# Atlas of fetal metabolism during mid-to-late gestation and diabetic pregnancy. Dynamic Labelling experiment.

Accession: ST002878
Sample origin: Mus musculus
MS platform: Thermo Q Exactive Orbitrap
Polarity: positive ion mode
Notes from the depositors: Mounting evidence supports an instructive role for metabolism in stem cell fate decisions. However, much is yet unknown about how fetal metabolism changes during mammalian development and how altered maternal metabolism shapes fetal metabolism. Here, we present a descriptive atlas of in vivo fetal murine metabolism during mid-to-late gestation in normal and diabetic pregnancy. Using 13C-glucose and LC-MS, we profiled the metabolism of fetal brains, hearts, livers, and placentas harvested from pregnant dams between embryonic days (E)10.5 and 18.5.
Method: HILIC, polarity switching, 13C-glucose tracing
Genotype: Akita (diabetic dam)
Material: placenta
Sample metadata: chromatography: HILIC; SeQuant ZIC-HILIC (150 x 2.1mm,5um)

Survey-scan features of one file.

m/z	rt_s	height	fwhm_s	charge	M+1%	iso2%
240.1698	25	3.0e3	35	-	-	-
244.1172	25	1.6e3	21	-	-	-
100.0759	28	3.5e4	17	-	-	-
294.8721	28	7.9e3	75	-	-	-
244.1899	28	2.4e3	52	-	-	-
112.2072	28	2.2e3	41	-	-	-
104.0708	32	7.4e4	27	-	-	-
292.8752	32	2.3e4	72	-	-	-
332.8675	32	1.5e4	79	-	-	-
398.8390	32	1.1e4	75	-	-	-
212.1049	32	8.9e3	41	-	-	-
334.8643	32	5.3e3	72	-	-	-
456.7974	32	4.0e3	44	-	-	-
228.9009	32	3.9e3	75	-	-	-
113.1196	32	2.2e3	75	-	-	-
165.1271	32	2.0e3	17	-	-	-
269.9904	35	3.5e3	65	-	-	-
392.8227	35	3.5e3	34	-	-	-
148.0341	35	3.4e3	65	-	-	-
163.1477	35	2.6e3	17	-	-	-
610.1814	35	2.2e3	68	-	-	-
226.9038	39	1.3e4	65	-	-	-
284.8622	39	8.1e3	51	-	-	-
112.1248	39	6.9e3	34	-	-	-
286.8592	39	5.4e3	48	-	-	-
352.8306	39	5.0e3	51	-	-	-
458.7940	39	2.8e3	44	-	-	-
375.9541	39	2.8e3	61	-	-	-
112.1288	39	2.5e3	58	-	-	-
354.0085	39	2.4e3	24	-	-	-
432.2784	39	2.4e3	17	-	-	-
371.3140	39	2.3e3	48	-	-	-
199.1324	39	2.2e3	24	-	-	-
324.8720	39	2.0e3	48	-	-	-
177.1269	39	1.9e3	51	-	-	-
128.9478	42	3.4e3	58	-	-	-
376.8570	42	2.9e3	48	-	-	-
237.1841	42	2.5e3	44	-	-	-
349.9925	42	2.2e3	31	-	-	-
140.9587	45	6.8e3	68	-	-	-
390.8259	45	4.7e3	55	-	-	-
348.8413	45	2.1e3	51	-	-	-
126.1023	45	1.9e3	62	-	-	-
80.9483	49	1.6e4	51	-	-	-
82.9453	49	7.0e3	48	-	-	-
350.8335	49	6.7e3	55	-	-	-
159.1568	49	2.4e3	65	-	-	-
121.0647	49	2.3e3	34	-	-	-
476.3044	49	2.3e3	41	-	-	-
304.8252	49	2.3e3	17	-	-	-
285.1796	49	1.8e3	21	-	-	-
178.8985	52	4.4e3	38	-	-	-
146.1171	52	2.5e3	48	-	-	-
96.9221	52	2.2e3	17	-	-	-
104.0708	56	7.9e4	14	-	-	-
292.0344	56	9.2e3	55	-	-	-
186.9116	56	4.3e3	69	-	-	-
152.1066	56	2.6e3	51	-	-	-
101.1156	56	2.5e3	34	-	-	-
91.0950	56	2.4e3	61	-	-	-
112.9797	56	2.1e3	27	-	-	-
232.1171	56	1.9e3	54	-	-	-
100.0759	59	3.6e4	51	-	-	-
112.0988	59	6.3e3	72	-	-	-
294.0315	59	3.4e3	54	-	-	-
302.8903	59	3.4e3	61	-	-	-
244.8697	59	2.9e3	31	-	-	-
171.1200	59	2.3e3	30	-	-	-
264.1583	59	2.0e3	51	-	-	-
314.0162	62	4.5e3	72	-	-	-
114.1125	62	2.1e3	72	-	-	-
206.0663	62	2.1e3	37	-	-	-
416.2127	62	1.5e3	24	-	-	-
452.3197	66	3.0e3	21	-	-	-
272.2573	66	2.5e3	48	-	-	-
119.0684	66	2.4e3	51	-	-	-
213.1477	66	2.4e3	20	-	-	-
269.2466	66	2.3e3	24	-	-	-
103.1313	66	2.3e3	41	-	-	-
322.9088	66	1.9e3	34	-	-	-
251.0459	66	1.7e3	21	-	-	-
104.0707	69	7.8e4	17	-	-	-
308.8490	69	3.4e3	62	-	-	-
261.1586	69	2.1e3	41	-	-	-
240.1699	73	2.5e3	24	-	-	-
194.1364	73	2.4e3	58	-	-	-
244.1173	73	1.9e3	24	-	-	-
252.9962	76	2.4e3	51	-	-	-
112.1089	79	4.1e4	24	-	-	-
212.1047	79	8.7e3	13	-	-	-
402.8806	79	3.5e3	24	-	-	-
160.9009	79	2.1e3	41	-	-	-
366.8725	83	4.4e3	24	-	-	-
424.8622	83	3.9e3	44	-	-	-
412.8699	83	3.6e3	24	-	-	-
552.8076	83	3.5e3	24	-	-	-
467.9855	83	2.6e3	13	-	-	-
463.1449	83	2.5e3	44	-	-	-
146.0808	83	2.1e3	24	-	-	-
380.8733	86	1.6e4	24	-	-	-
